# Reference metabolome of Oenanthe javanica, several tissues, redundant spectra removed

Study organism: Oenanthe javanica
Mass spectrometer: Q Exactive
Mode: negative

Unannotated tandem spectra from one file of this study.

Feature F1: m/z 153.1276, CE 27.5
Peak	Peak m/z	int
1	153.1275	0.221
2	151.1119	0.012
3	137.9950	0.036
4	125.0232	0.038
5	123.0442	0.025
6	110.0316	0.058
7	109.9998	0.037
8	109.0647	0.012
9	109.0284	1.000
10	108.0206	0.073
11	82.0286	0.016
12	81.0333	0.043
13	69.0332	0.013
14	66.0336	0.018

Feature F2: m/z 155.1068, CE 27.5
Peak	Peak m/z	int
1	155.1068	1.000
2	140.0103	0.017
3	137.0965	0.052
4	137.0232	0.024
5	127.0026	0.018
6	114.0549	0.101
7	111.0439	0.038
8	93.0333	0.127
9	85.0282	0.016
10	83.0490	0.026
11	83.0126	0.017
12	81.0331	0.016
13	73.0282	0.095
14	55.0175	0.025

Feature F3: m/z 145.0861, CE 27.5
Peak	Peak m/z	int
1	145.0860	0.330
2	127.0752	0.024
3	119.0241	0.064
4	118.0400	0.097
5	118.0289	0.032
6	101.0598	0.018
7	100.0836	0.057
8	99.0803	1.000
9	97.0647	0.058
10	91.0287	0.026
11	83.0488	0.023
12	77.0132	0.030
13	65.0132	0.033
14	64.0178	0.019

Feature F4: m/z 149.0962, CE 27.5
Peak	Peak m/z	int
1	149.0963	1.000
2	133.0647	0.039
3	121.0284	0.043
4	108.0556	0.015
5	89.0230	0.015
6	67.0288	0.013
7	65.9971	0.015
8	65.0132	0.017
9	59.0125	0.012

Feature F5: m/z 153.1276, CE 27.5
Peak	Peak m/z	int
1	153.1276	0.099
2	137.9949	0.045
3	125.0234	0.047
4	123.0443	0.026
5	110.0318	0.061
6	109.9998	0.049
7	109.0648	0.016
8	109.0284	1.000
9	108.0206	0.085
10	99.0804	0.013
11	97.0647	0.043
12	81.0333	0.044
13	69.0334	0.016
14	66.0337	0.014

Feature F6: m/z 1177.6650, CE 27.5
Peak	Peak m/z	int
1	482.2606	0.077
2	481.2570	1.000
3	254.2206	0.012
4	253.2170	0.278
5	246.0453	0.011
6	245.0428	0.622
7	227.0326	0.030
8	191.0559	0.011
9	171.0055	0.143
10	152.9949	0.471
11	96.9684	0.032

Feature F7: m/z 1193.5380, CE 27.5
Peak	Peak m/z	int
1	1193.5375	1.000
2	1001.4743	0.126
3	351.0718	0.043
4	191.0553	0.364
5	179.0340	0.071
6	177.0186	0.041
7	173.0448	0.051
8	161.0235	0.037
9	135.0441	0.388
10	134.0368	0.039
11	133.0285	0.181
12	93.0333	0.256
13	87.0075	0.045
14	85.0282	0.055

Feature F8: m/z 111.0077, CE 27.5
Peak	Peak m/z	int
1	111.0077	0.257
2	84.0159	0.012
3	83.0489	0.015
4	83.0126	0.327
5	79.9559	0.018
6	78.9578	1.000
7	71.0124	0.021
8	68.9967	0.011
9	68.0128	0.011
10	67.0176	0.071
11	55.0176	0.125

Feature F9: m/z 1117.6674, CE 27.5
Peak	Peak m/z	int
1	632.3885	0.167
2	631.3848	1.000
3	587.3950	0.042
4	191.0550	0.012
5	157.0136	0.011
6	113.0233	0.087
7	99.0075	0.013
8	95.0128	0.017
9	87.0073	0.011
10	85.0282	0.134

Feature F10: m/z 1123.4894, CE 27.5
Peak	Peak m/z	int
1	1123.4897	0.207
2	795.2226	0.010
3	482.2608	0.077
4	481.2570	1.000
5	254.2210	0.020
6	253.2170	0.422
7	246.0466	0.018
8	245.0428	0.835
9	227.0315	0.033
10	171.0055	0.188
11	152.9949	0.626
12	96.9684	0.043
13	78.9577	0.583

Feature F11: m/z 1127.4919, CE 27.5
Peak	Peak m/z	int
1	450.1487	0.084
2	449.1452	1.000
3	352.0798	0.052
4	275.0925	0.055
5	191.0554	0.697
6	173.0447	0.272
7	162.0314	0.044
8	160.0157	0.067
9	135.0441	0.155
10	134.0364	0.075
11	111.0440	0.089
12	93.0334	0.726
13	87.0075	0.122
14	85.0282	0.057

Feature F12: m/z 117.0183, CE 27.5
Peak	Peak m/z	int
1	117.0182	0.109
2	99.0076	0.078
3	74.0316	0.037
4	73.0282	1.000

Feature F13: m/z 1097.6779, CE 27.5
Peak	Peak m/z	int
1	579.2704	0.015
2	578.3491	0.025
3	578.2711	0.090
4	577.2684	0.090
5	505.3127	0.073
6	504.3094	0.802
7	280.2361	0.067
8	279.2327	1.000
9	242.0794	0.024
10	225.0069	0.018
11	168.0421	0.016
12	94.9796	0.014
13	80.9639	0.056
14	78.9577	0.058

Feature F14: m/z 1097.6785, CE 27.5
Peak	Peak m/z	int
1	578.3495	0.022
2	578.2714	0.071
3	577.2686	0.074
4	505.3130	0.099
5	504.3095	1.000
6	280.2365	0.057
7	279.2328	0.843
8	242.0801	0.020
9	225.0072	0.016
10	224.0689	0.078
11	168.0421	0.033
12	152.9948	0.021
13	80.9640	0.039
14	78.9577	0.157

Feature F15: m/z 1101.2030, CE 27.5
Peak	Peak m/z	int
1	396.0108	0.040
2	395.0075	0.649
3	316.0540	0.059
4	315.0509	1.000
5	301.0302	0.022
6	300.0273	0.387
7	287.0564	0.016
8	272.0315	0.045
9	271.0247	0.256
10	255.0295	0.127
11	254.0226	0.010
12	244.0366	0.017
13	243.0295	0.067
14	163.0027	0.010

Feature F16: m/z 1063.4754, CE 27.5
Peak	Peak m/z	int
1	1063.4749	1.000
2	871.4116	0.182
3	351.0718	0.080
4	191.0553	0.570
5	179.0342	0.108
6	173.0447	0.114
7	161.0235	0.059
8	135.0441	0.569
9	134.0365	0.063
10	133.0285	0.223
11	111.0440	0.059
12	93.0333	0.513
13	87.0074	0.071
14	85.0282	0.082

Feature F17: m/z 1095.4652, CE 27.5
Peak	Peak m/z	int
1	450.1488	0.054
2	449.1450	0.726
3	352.0796	0.057
4	275.0922	0.049
5	257.0818	0.054
6	191.0553	1.000
7	173.0447	0.178
8	160.0157	0.102
9	135.0441	0.203
10	134.0363	0.049
11	111.0440	0.062
12	93.0333	0.466
13	87.0075	0.079
14	85.0282	0.065

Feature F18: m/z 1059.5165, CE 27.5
Peak	Peak m/z	int
1	1059.5166	1.000
2	867.4520	0.158
3	351.0720	0.069
4	191.0553	0.608
5	179.0340	0.075
6	177.0187	0.051
7	173.0447	0.109
8	161.0233	0.057
9	135.0441	0.295
10	133.0285	0.215
11	111.0440	0.066
12	93.0333	0.614
13	87.0074	0.105
14	85.0281	0.083

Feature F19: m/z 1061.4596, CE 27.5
Peak	Peak m/z	int
1	1061.4597	1.000
2	869.3959	0.186
3	351.0720	0.086
4	191.0553	0.595
5	179.0342	0.098
6	177.0182	0.076
7	173.0446	0.116
8	135.0441	0.480
9	134.0366	0.063
10	133.0284	0.282
11	111.0441	0.060
12	93.0333	0.585
13	87.0074	0.093
14	85.0282	0.091

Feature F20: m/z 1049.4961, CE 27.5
Peak	Peak m/z	int
1	1049.4937	0.102
2	1032.4883	0.256
3	1031.4856	1.000
4	839.4216	0.222
5	351.0721	0.113
6	191.0553	0.721
7	179.0342	0.128
8	173.0447	0.135
9	161.0236	0.070
10	135.0441	0.639
11	133.0285	0.253
12	93.0333	0.595
13	87.0075	0.106
14	85.0282	0.094

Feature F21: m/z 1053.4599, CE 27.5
Peak	Peak m/z	int
1	956.4941	0.012
2	955.4907	0.074
3	96.9589	1.000
4	79.9561	0.080
5	78.9578	0.012

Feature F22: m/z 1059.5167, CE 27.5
Peak	Peak m/z	int
1	1059.5171	1.000
2	867.4529	0.175
3	351.0716	0.082
4	191.0553	0.492
5	179.0341	0.111
6	177.0186	0.053
7	173.0447	0.142
8	135.0441	0.545
9	134.0365	0.064
10	133.0285	0.204
11	111.0440	0.066
12	93.0333	0.631
13	87.0074	0.094
14	85.0282	0.061

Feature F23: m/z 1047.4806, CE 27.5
Peak	Peak m/z	int
1	1047.4802	1.000
2	855.4171	0.174
3	351.0716	0.093
4	191.0554	0.483
5	179.0341	0.123
6	173.0447	0.121
7	151.0391	0.056
8	135.0441	0.629
9	134.0366	0.060
10	133.0285	0.206
11	111.0440	0.065
12	93.0333	0.561
13	87.0075	0.094
14	85.0282	0.066

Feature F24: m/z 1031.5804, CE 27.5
Peak	Peak m/z	int
1	415.1456	0.191
2	397.1352	0.238
3	342.2369	0.097
4	341.2331	1.000
5	309.2071	0.515
6	291.1967	0.128
7	225.1490	0.110
8	211.1335	0.066
9	197.1177	0.211
10	193.1228	0.077
11	191.0554	0.146
12	171.1019	0.138
13	101.0232	0.083
14	89.0231	0.096

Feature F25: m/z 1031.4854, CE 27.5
Peak	Peak m/z	int
1	1031.4855	1.000
2	839.4220	0.187
3	351.0721	0.097
4	191.0553	0.633
5	179.0342	0.125
6	177.0185	0.076
7	173.0446	0.160
8	135.0441	0.561
9	134.0366	0.064
10	133.0285	0.249
11	111.0440	0.080
12	93.0333	0.713
13	87.0075	0.127
14	85.0282	0.072

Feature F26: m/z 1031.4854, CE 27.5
Peak	Peak m/z	int
1	1031.4855	1.000
2	839.4215	0.254
3	351.0719	0.129
4	215.0552	0.078
5	191.0553	0.599
6	179.0341	0.182
7	173.0447	0.149
8	151.0391	0.081
9	135.0441	0.927
10	134.0366	0.073
11	133.0285	0.252
12	93.0333	0.708
13	87.0075	0.110
14	85.0282	0.076

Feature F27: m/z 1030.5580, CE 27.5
Peak	Peak m/z	int
1	839.4214	0.463
2	717.3908	0.150
3	341.6823	0.137
4	310.6705	0.147
5	293.2115	0.225
6	191.0556	0.885
7	179.0344	0.253
8	135.0441	1.000
9	134.0359	0.152
10	133.0283	0.303
11	98.9444	0.136
12	93.0332	0.543
13	85.0282	0.154
14	78.9579	0.174

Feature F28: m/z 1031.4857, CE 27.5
Peak	Peak m/z	int
1	1031.4852	0.315
2	1013.4750	0.117
3	840.4248	0.122
4	839.4215	0.568
5	797.4111	0.057
6	325.1080	0.091
7	277.2175	0.055
8	191.0553	1.000
9	173.0447	0.062
10	135.0441	0.128
11	133.0285	0.057
12	93.0333	0.227
13	87.0074	0.053
14	85.0282	0.157

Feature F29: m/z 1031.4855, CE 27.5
Peak	Peak m/z	int
1	1031.4863	0.083
2	1013.4744	0.055
3	840.4249	0.091
4	839.4220	0.501
5	353.1390	0.090
6	327.1595	0.047
7	309.1496	0.094
8	283.1342	0.090
9	227.0345	0.071
10	191.0553	1.000
11	127.0390	0.043
12	93.0333	0.107
13	87.0075	0.045
14	85.0282	0.196

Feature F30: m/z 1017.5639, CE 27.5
Peak	Peak m/z	int
1	707.3502	0.098
2	415.1456	0.200
3	397.1348	0.274
4	328.2206	0.078
5	327.2176	1.000
6	309.2071	0.446
7	291.1967	0.124
8	229.1440	0.099
9	211.1334	0.145
10	197.1176	0.146
11	171.1017	0.169
12	89.0231	0.087
13	85.0282	0.077
14	71.0125	0.103

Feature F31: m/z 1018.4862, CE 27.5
Peak	Peak m/z	int
1	956.4926	0.207
2	955.4899	1.000
3	523.3793	0.044
4	453.3370	0.040
5	221.0660	0.058
6	161.0446	0.045
7	131.0340	0.033
8	113.0233	0.077
9	101.0232	0.079
10	99.0076	0.061
11	89.0231	0.055
12	85.0282	0.077
13	75.0074	0.034
14	71.0125	0.150

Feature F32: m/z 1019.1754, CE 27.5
Peak	Peak m/z	int
1	396.0106	0.035
2	395.0074	0.681
3	316.0542	0.065
4	315.0509	1.000
5	301.0308	0.028
6	300.0273	0.424
7	287.0564	0.017
8	272.0312	0.053
9	271.0247	0.290
10	256.0339	0.012
11	255.0296	0.159
12	254.0213	0.016
13	244.0372	0.021
14	243.0294	0.074

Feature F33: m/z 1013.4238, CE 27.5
Peak	Peak m/z	int
1	1013.4231	0.584
2	981.3965	0.261
3	821.3597	0.170
4	789.3339	0.271
5	351.0723	0.084
6	191.0553	1.000
7	179.0342	0.155
8	173.0449	0.097
9	151.0391	0.070
10	135.0441	0.767
11	133.0285	0.227
12	93.0333	0.455
13	87.0075	0.097
14	85.0282	0.144

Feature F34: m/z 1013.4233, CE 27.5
Peak	Peak m/z	int
1	1013.4235	0.753
2	981.3976	0.370
3	789.3339	0.150
4	351.0720	0.112
5	191.0554	1.000
6	179.0342	0.146
7	177.0186	0.092
8	173.0447	0.139
9	161.0236	0.110
10	135.0442	0.652
11	133.0285	0.364
12	93.0333	0.687
13	87.0075	0.126
14	85.0282	0.149

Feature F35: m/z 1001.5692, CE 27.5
Peak	Peak m/z	int
1	707.3493	0.067
2	415.1458	0.202
3	397.1349	0.308
4	328.2209	0.062
5	327.2177	1.000
6	309.2072	0.066
7	293.2122	0.579
8	229.1440	0.071
9	211.1335	0.108
10	171.1018	0.210
11	101.0233	0.084
12	89.0232	0.100
13	85.0282	0.088
14	71.0126	0.133
